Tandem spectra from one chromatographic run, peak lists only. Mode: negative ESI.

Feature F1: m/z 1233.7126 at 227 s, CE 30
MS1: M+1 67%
mz,height
72.963,0.14
87.008,1.00
210.038,0.19
250.033,0.17
290.089,0.34
304.248,0.79
312.071,0.95
583.804,0.15
810.095,0.17
938.736,0.18
1091.534,0.18
1151.696,0.35
1173.680,0.75

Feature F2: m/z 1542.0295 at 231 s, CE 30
mz,height
84.762,0.11
88.565,0.11
89.274,0.11
119.416,0.11
131.405,0.11
139.739,0.13
240.748,0.13
255.233,0.52
279.233,0.54
281.247,1.00
303.233,0.25
304.242,0.68
521.461,0.11
522.381,0.10
536.673,0.13
577.641,0.11
745.498,0.44
795.520,0.62

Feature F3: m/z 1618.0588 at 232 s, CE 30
mz,height
88.147,0.21
121.853,0.20
184.267,0.23
208.013,0.28
249.448,0.22
279.233,0.85
281.250,0.33
304.234,1.00
331.265,0.44
858.077,0.19
1341.598,0.26
1358.883,0.23

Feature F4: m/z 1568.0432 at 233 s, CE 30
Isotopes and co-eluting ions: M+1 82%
mz,height
80.902,0.05
217.930,0.05
279.232,0.58
280.236,0.06
281.248,1.00
282.254,0.07
303.233,0.11
304.219,0.05
304.254,0.25
712.710,0.16
767.008,0.06
771.519,0.27
772.519,0.08
795.516,0.33
1292.262,0.06
1566.279,0.06

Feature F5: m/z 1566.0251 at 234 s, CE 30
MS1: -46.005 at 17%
mz,height
85.741,0.03
105.418,0.02
129.233,0.02
149.170,0.02
152.995,0.04
158.999,0.02
186.117,0.03
234.855,0.03
279.233,0.95
281.213,0.03
281.248,1.00
281.284,0.03
304.263,0.12
461.417,0.03
713.235,0.03
771.521,0.33
929.314,0.04

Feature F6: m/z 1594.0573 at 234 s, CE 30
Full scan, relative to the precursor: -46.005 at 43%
mz,height
82.605,0.11
99.719,0.11
113.436,0.11
131.106,0.13
134.903,0.12
187.325,0.11
279.234,1.00
281.248,1.00
290.353,0.13
304.234,0.49
329.247,0.16
346.435,0.12
555.440,0.14
712.526,0.13
771.516,0.48
821.527,0.20
927.292,0.14
1376.774,0.15

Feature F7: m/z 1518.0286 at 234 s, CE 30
mz,height
80.054,0.13
81.730,0.12
240.206,0.13
255.233,0.26
279.232,1.00
281.249,0.62
304.228,0.28
710.828,0.24
745.503,0.22

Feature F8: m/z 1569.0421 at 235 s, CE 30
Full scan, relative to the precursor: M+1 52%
mz,height
118.685,0.08
124.581,0.09
127.357,0.09
193.105,0.08
272.018,0.09
279.233,0.88
280.238,0.40
281.249,1.00
282.252,0.50
303.234,0.18
304.242,0.53
371.378,0.09
675.538,0.08
771.073,0.11
771.515,0.36
772.526,0.12
795.522,0.19
1059.923,0.10

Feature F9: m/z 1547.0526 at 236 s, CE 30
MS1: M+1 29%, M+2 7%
mz,height
70.976,0.09
77.097,0.10
84.344,0.10
233.571,0.11
279.235,0.73
280.236,0.59
281.249,1.00
282.252,0.59
304.243,0.51
710.793,0.12
762.771,0.11
772.518,0.37
773.514,0.19
774.516,0.15
1051.567,0.13
1208.134,0.11

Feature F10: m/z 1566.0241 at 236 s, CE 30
mz,height
90.999,0.04
96.810,0.03
100.683,0.03
152.995,0.04
160.825,0.04
209.001,0.03
279.233,1.00
281.248,0.99
304.254,0.16
608.554,0.04
710.821,0.05
771.520,0.42
1328.386,0.04

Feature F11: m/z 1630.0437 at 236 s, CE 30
mz,height
77.962,0.10
88.080,0.09
122.713,0.09
178.259,0.09
235.955,0.09
241.013,0.17
255.233,0.19
303.231,0.12
304.221,0.12
304.257,0.53
369.895,0.11
383.466,0.10
504.167,0.13
713.484,0.13
857.521,1.00
1009.271,0.10
1522.825,0.11
1556.096,0.10

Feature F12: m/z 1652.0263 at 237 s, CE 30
mz,height
74.138,0.14
78.958,0.18
91.142,0.15
155.449,0.17
170.037,0.17
255.234,0.18
278.123,0.17
297.837,0.14
303.234,0.18
304.245,1.00
543.770,0.18
678.015,0.15
713.930,0.29
787.746,0.16
857.518,0.60
933.292,0.18

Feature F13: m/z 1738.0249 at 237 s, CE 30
mz,height
78.958,0.06
87.511,0.08
151.668,0.08
175.711,0.07
241.011,0.36
246.346,0.07
255.233,0.46
303.233,0.17
304.248,0.28
391.226,0.13
857.521,1.00
878.825,0.07
1415.921,0.08

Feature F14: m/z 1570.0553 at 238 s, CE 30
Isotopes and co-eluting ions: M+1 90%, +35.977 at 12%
mz,height
222.398,0.18
236.997,0.14
279.232,1.00
281.248,0.23
304.238,0.78
307.265,0.67
710.814,0.18
771.519,0.24
978.290,0.19
1050.440,0.20
1052.042,0.17

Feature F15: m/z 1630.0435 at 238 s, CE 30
mz,height
77.661,0.03
78.958,0.07
152.995,0.05
171.239,0.03
223.003,0.04
228.617,0.04
234.791,0.03
241.010,0.23
255.232,0.28
303.232,0.22
304.243,0.18
323.122,0.03
391.225,0.03
553.276,0.04
713.762,0.04
857.520,1.00
871.649,0.03
1030.501,0.03

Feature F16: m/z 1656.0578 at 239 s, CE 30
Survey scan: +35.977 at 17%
mz,height
72.353,0.57
79.978,0.68
113.295,0.54
125.651,0.52
171.677,0.54
271.259,0.57
304.231,1.00
304.263,0.96
553.278,0.60
710.836,0.72
858.517,0.79

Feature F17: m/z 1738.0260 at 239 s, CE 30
mz,height
76.794,0.13
78.958,0.66
88.854,0.13
114.018,0.12
135.563,0.12
137.622,0.13
152.994,0.25
225.079,0.13
241.012,0.61
255.232,0.91
298.533,0.12
303.234,0.30
304.252,0.73
323.234,0.13
713.973,0.18
857.524,1.00
858.524,0.88
901.961,0.15

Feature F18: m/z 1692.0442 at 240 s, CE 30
mz,height
78.958,0.22
127.928,0.18
146.453,0.18
152.995,0.31
241.012,0.32
252.267,0.16
255.233,0.80
266.647,0.16
279.231,0.19
303.232,0.22
304.225,0.60
304.265,0.47
453.642,0.18
713.884,0.39
833.517,1.00
857.511,0.85

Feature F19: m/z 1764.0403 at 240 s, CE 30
mz,height
74.906,0.17
98.395,0.16
115.156,0.17
241.011,0.43
255.233,0.40
266.624,0.19
281.248,0.26
303.231,0.39
304.259,1.00
713.943,0.33
755.960,0.19
857.517,0.71
883.531,0.33
1034.000,0.20
1114.292,0.18

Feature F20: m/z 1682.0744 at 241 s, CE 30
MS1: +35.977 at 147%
mz,height
78.958,0.13
82.824,0.03
88.114,0.03
101.386,0.03
152.995,0.05
227.783,0.03
240.723,0.03
241.011,0.20
241.175,0.03
281.249,0.32
303.233,0.17
304.257,0.20
409.657,0.03
480.529,0.03
565.121,0.03
579.294,0.05
713.880,0.03
883.536,1.00

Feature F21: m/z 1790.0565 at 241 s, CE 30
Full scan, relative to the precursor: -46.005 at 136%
mz,height
72.937,0.15
78.958,0.30
87.755,0.13
193.125,0.14
241.011,1.00
253.516,0.15
268.458,0.17
281.249,0.64
303.234,0.32
304.257,0.53
500.364,0.16
710.780,0.26
883.535,0.71
884.538,0.91
1336.277,0.16

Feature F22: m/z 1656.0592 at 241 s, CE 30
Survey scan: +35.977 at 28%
mz,height
74.986,0.19
78.958,0.20
87.984,0.19
139.217,0.21
152.995,0.26
161.628,0.16
174.962,0.18
177.061,0.17
241.011,0.64
255.233,0.21
281.249,0.42
304.225,0.40
304.265,0.56
713.820,0.36
833.513,0.30
883.532,1.00

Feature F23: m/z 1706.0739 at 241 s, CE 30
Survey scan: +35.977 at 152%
mz,height
75.424,0.08
78.958,0.09
91.249,0.07
110.011,0.07
152.995,0.13
186.349,0.07
215.078,0.08
223.000,0.14
241.012,0.32
281.249,0.37
303.234,0.31
304.232,0.17
304.272,0.14
311.460,0.08
385.912,0.08
710.741,0.09
883.533,1.00
1295.573,0.09

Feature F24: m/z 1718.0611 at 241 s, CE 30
mz,height
78.958,0.30
96.968,0.07
152.995,0.24
171.245,0.07
223.002,0.10
241.011,0.60
255.234,0.40
279.233,0.40
281.249,0.44
303.232,0.21
304.256,0.31
417.244,0.07
580.293,0.07
833.519,0.72
834.521,0.80
883.538,0.84
884.539,1.00
1306.004,0.07

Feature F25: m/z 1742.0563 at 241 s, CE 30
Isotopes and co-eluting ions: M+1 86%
mz,height
77.962,0.15
78.957,0.18
100.512,0.16
129.397,0.16
281.248,0.31
303.232,0.20
304.239,1.00
304.274,0.21
667.995,0.19
713.363,0.35
713.498,0.31
713.681,0.20
857.508,0.32
883.534,0.65
1138.902,0.19

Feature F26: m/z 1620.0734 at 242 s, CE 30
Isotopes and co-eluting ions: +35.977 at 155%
mz,height
79.833,0.16
92.563,0.18
104.877,0.16
124.936,0.15
140.238,0.19
152.294,0.17
164.337,0.15
219.461,0.17
281.250,1.00
304.227,0.63
304.268,0.38
305.250,0.66
713.442,0.26
713.575,0.46
821.545,0.26
1149.229,0.19

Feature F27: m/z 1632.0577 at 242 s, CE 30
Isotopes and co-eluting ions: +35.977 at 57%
mz,height
72.125,0.17
84.647,0.19
182.541,0.17
241.010,0.21
304.243,1.00
634.300,0.18
710.798,0.24
833.515,0.84
839.394,0.18
1095.094,0.22

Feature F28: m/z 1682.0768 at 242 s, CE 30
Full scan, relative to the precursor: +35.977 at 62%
mz,height
78.958,0.13
127.477,0.07
152.995,0.09
223.001,0.09
241.012,0.59
281.249,0.66
303.232,0.37
304.240,0.46
417.241,0.10
480.655,0.08
579.292,0.10
617.709,0.08
630.907,0.09
724.399,0.07
883.539,0.90
884.535,1.00
1267.958,0.09

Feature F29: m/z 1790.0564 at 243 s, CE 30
mz,height
78.958,0.68
151.094,0.13
152.994,0.16
164.759,0.13
166.692,0.13
223.001,0.14
241.012,0.73
281.249,1.00
291.777,0.13
303.233,0.21
304.257,0.64
432.690,0.16
713.917,0.13
883.531,0.93
884.538,0.84
1011.798,0.17
1495.005,0.15
1743.125,0.14

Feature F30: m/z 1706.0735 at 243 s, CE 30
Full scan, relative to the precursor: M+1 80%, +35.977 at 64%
mz,height
82.387,0.47
89.205,0.48
281.249,1.00
304.228,0.97
710.748,0.80
1536.166,0.64

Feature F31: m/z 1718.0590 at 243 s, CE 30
mz,height
84.255,0.33
92.863,0.33
111.970,0.35
148.184,0.37
241.012,0.47
304.260,1.00
710.657,0.42
883.528,0.57

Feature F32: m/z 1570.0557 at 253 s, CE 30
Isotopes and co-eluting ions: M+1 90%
mz,height
80.635,0.03
89.536,0.03
89.951,0.03
200.166,0.03
202.388,0.03
254.519,0.03
273.203,0.03
281.249,1.00
304.255,0.18
375.072,0.04
419.675,0.03
773.534,0.21
862.418,0.04
998.657,0.04

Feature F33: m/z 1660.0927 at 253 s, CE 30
mz,height
76.375,0.16
103.304,0.16
108.285,0.17
108.848,0.19
241.011,0.38
281.250,0.77
282.103,0.18
304.243,1.00
305.249,0.30
441.227,0.20
636.120,0.18
712.666,0.29
850.735,0.18
885.550,0.81
886.546,0.80
1578.125,0.20

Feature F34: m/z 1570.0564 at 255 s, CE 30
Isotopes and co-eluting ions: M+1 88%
mz,height
230.647,0.08
281.248,1.00
304.242,0.45
381.107,0.08
712.693,0.10
712.865,0.11
773.540,0.31
1323.776,0.09
1459.099,0.07

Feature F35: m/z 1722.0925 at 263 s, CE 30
mz,height
78.958,0.52
88.218,0.10
96.844,0.11
152.995,0.40
194.472,0.10
221.030,0.09
223.002,0.18
241.012,1.00
255.233,0.46
281.249,0.57
283.264,0.58
303.233,0.44
304.241,0.62
835.534,0.47
836.544,0.44
850.417,0.10
885.553,0.69
886.557,0.71

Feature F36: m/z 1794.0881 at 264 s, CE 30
mz,height
78.958,0.31
136.976,0.12
152.995,0.19
225.597,0.14
241.012,0.72
283.264,1.00
303.233,0.59
304.260,0.66
713.833,0.20
885.546,0.69
886.567,1.00
1259.730,0.14
1368.786,0.17
1389.314,0.16

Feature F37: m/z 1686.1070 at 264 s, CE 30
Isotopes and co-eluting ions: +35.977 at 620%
mz,height
74.597,0.13
78.958,0.16
140.131,0.15
181.715,0.14
241.012,0.27
283.264,0.71
303.233,0.29
304.231,0.58
710.724,0.21
885.545,0.66
886.552,1.00
1020.739,0.18

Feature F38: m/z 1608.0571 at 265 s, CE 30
mz,height
80.067,0.08
84.289,0.08
89.040,0.09
104.977,0.08
113.725,0.10
157.510,0.09
229.864,0.08
241.013,0.32
283.264,0.19
287.459,0.08
303.232,0.12
304.248,0.57
713.682,0.13
768.737,0.10
885.550,1.00
1119.420,0.10
1124.224,0.10

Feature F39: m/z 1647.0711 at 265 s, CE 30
mz,height
81.773,0.14
143.359,0.14
149.454,0.15
192.456,0.13
241.012,0.19
269.199,0.14
283.263,0.20
293.256,0.14
304.244,1.00
318.751,0.13
404.802,0.17
713.804,0.31
886.559,0.33
1196.623,0.16

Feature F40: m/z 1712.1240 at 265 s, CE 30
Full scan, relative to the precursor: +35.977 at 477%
mz,height
105.891,0.21
127.466,0.20
177.785,0.20
212.380,0.25
241.012,0.88
283.264,0.50
303.234,0.23
304.260,0.92
420.204,0.19
568.026,0.26
885.546,0.45
886.550,1.00

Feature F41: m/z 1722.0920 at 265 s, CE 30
mz,height
78.958,0.34
122.547,0.16
148.556,0.16
231.435,0.17
241.011,0.31
283.266,0.60
304.239,1.00
469.974,0.18
471.399,0.16
522.490,0.17
563.306,0.16
835.532,0.28
836.543,0.32
885.545,0.61
886.549,0.61
891.691,0.20
956.432,0.16
1531.589,0.19

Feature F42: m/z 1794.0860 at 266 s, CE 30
mz,height
78.958,0.27
79.650,0.19
130.625,0.20
152.995,0.20
241.011,0.85
283.264,1.00
284.267,0.24
303.234,0.28
304.239,0.99
799.875,0.19
885.550,0.75
886.546,0.81

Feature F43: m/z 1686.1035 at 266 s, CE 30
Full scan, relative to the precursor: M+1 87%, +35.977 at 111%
mz,height
76.699,0.27
103.433,0.18
117.542,0.20
136.150,0.25
155.128,0.20
158.696,0.19
241.013,0.27
283.265,0.35
304.237,1.00
385.272,0.23
391.758,0.20
492.973,0.22
700.590,0.21
710.768,0.30
885.554,0.99

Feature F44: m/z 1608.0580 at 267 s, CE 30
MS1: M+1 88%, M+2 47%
mz,height
78.958,0.18
85.500,0.03
98.394,0.03
146.387,0.03
152.994,0.11
158.926,0.03
241.011,0.31
283.264,0.44
297.039,0.03
303.233,0.29
304.231,0.12
304.274,0.05
419.257,0.13
581.306,0.06
713.511,0.04
845.312,0.03
885.552,1.00
1111.178,0.03

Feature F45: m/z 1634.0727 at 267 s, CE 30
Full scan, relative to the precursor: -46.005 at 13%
mz,height
78.958,0.29
79.877,0.22
113.482,0.24
118.232,0.25
189.627,0.24
238.300,0.24
239.425,0.23
241.011,0.50
242.645,0.26
250.227,0.24
254.327,0.25
283.263,0.86
303.232,0.26
304.259,0.50
324.533,0.24
478.164,0.22
646.159,0.24
885.549,1.00

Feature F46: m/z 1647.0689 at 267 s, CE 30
mz,height
74.899,0.13
90.342,0.13
94.612,0.13
157.692,0.12
176.630,0.15
207.594,0.12
217.094,0.15
241.011,0.15
283.265,0.20
304.219,0.16
304.256,0.71
378.005,0.15
517.352,0.15
885.545,1.00

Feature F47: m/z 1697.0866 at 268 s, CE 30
mz,height
78.958,0.15
99.688,0.11
113.542,0.12
152.995,0.16
241.011,0.44
283.264,0.78
284.266,0.14
303.232,0.22
304.240,0.70
358.785,0.13
419.251,0.17
696.329,0.12
885.548,1.00
886.556,0.94

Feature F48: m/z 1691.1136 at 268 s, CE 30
mz,height
78.958,0.20
80.088,0.10
80.455,0.10
93.938,0.11
115.794,0.11
241.012,0.19
283.265,0.61
303.233,0.42
304.259,0.25
325.033,0.11
358.395,0.11
710.759,0.14
885.547,1.00
886.554,0.86
1273.775,0.12

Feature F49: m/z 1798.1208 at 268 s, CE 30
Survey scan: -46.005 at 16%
mz,height
92.332,0.18
202.806,0.21
241.013,0.82
283.264,0.69
299.762,0.22
304.227,1.00
304.270,0.42
419.252,0.20
775.319,0.24
885.546,0.44
886.551,0.38
911.562,0.96
912.569,0.79
1548.771,0.25

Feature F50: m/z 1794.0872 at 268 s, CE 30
mz,height
113.043,0.21
167.322,0.22
204.307,0.26
241.012,0.31
283.264,0.43
304.254,1.00
712.272,0.28
885.554,0.26

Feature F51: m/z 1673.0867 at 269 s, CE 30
mz,height
78.957,0.43
113.719,0.17
126.090,0.18
152.995,0.20
165.519,0.19
228.723,0.18
241.012,0.73
283.265,1.00
284.269,0.17
304.235,0.85
325.891,0.17
608.719,0.19
691.818,0.19
711.936,0.20
805.559,0.21
861.557,0.31
862.559,0.33
1188.048,0.22

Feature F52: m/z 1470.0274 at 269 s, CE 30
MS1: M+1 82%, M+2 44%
mz,height
255.233,1.00
281.247,0.37
304.232,0.85
581.973,0.18
712.742,0.30
881.369,0.21

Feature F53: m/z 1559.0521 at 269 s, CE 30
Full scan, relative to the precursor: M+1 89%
mz,height
73.440,0.15
77.568,0.14
93.088,0.15
96.867,0.14
148.452,0.17
152.995,0.36
283.263,1.00
303.234,0.22
304.245,0.80
723.496,0.32
810.524,0.20
1186.726,0.19
1330.928,0.17

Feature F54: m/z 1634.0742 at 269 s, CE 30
mz,height
174.725,0.07
241.011,0.16
261.973,0.08
263.666,0.08
283.264,0.32
303.234,0.12
304.261,0.40
713.256,0.13
885.553,1.00
1476.235,0.10

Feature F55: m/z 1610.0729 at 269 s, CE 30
mz,height
228.990,0.09
241.012,0.16
279.233,0.21
283.266,0.33
304.227,0.19
304.267,0.20
538.048,0.09
807.703,0.10
861.546,1.00
1285.656,0.10
1402.341,0.13

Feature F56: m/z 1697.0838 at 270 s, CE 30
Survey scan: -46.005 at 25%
mz,height
78.958,0.28
81.357,0.13
82.913,0.13
130.465,0.15
132.730,0.13
152.994,0.18
160.425,0.14
168.025,0.13
218.238,0.14
241.011,0.21
283.264,0.70
303.231,0.22
304.256,0.86
361.620,0.16
713.770,0.22
724.018,0.19
885.562,1.00
1394.352,0.16

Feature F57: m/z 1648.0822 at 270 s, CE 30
mz,height
76.915,0.24
78.958,0.31
86.929,0.23
135.721,0.31
176.064,0.24
179.451,0.23
202.743,0.24
202.955,0.24
235.845,0.26
257.513,0.26
283.265,0.55
304.217,0.33
304.254,1.00
549.375,0.23
710.771,0.39

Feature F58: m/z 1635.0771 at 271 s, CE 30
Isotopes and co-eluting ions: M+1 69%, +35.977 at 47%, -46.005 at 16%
mz,height
71.283,0.18
82.239,0.20
87.246,0.22
113.736,0.21
255.871,0.22
275.314,0.22
304.232,1.00
334.551,0.23
340.261,0.23
459.066,0.21
509.832,0.24
674.446,0.19
713.497,0.42
886.533,0.24
969.655,0.27
1246.956,0.23

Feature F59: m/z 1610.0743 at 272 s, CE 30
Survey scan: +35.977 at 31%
mz,height
71.394,0.24
149.366,0.30
280.765,0.25
283.265,0.44
301.800,0.27
304.230,1.00
304.271,0.56
376.544,0.31
449.784,0.25
713.124,0.41
861.547,0.48
982.937,0.30
1234.588,0.30

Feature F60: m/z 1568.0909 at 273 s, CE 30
mz,height
75.211,0.16
78.958,0.32
79.334,0.14
90.816,0.14
115.395,0.15
139.866,0.15
152.995,0.26
279.232,0.21
283.264,1.00
304.234,0.75
352.455,0.18
411.242,0.16
415.216,0.16
419.255,0.23
699.497,0.69
710.658,0.21
713.430,0.18
786.531,0.74

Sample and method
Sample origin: Homo sapiens
Acquired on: Thermo Q Exactive HF hybrid Orbitrap
Preparation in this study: Cells extracted with methanol/MTBE; reversed-phase CSH C18 UHPLC with Q Exactive HF Orbitrap, positive and negative ESI; MS-DIAL processing.
This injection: time: 12 days; mass range: highmz; method: reversed phase C18, negative mode; material: iPSC-derived cardiomyocytes; genotype: wild type; treatment: fatty acid supplementation
Study: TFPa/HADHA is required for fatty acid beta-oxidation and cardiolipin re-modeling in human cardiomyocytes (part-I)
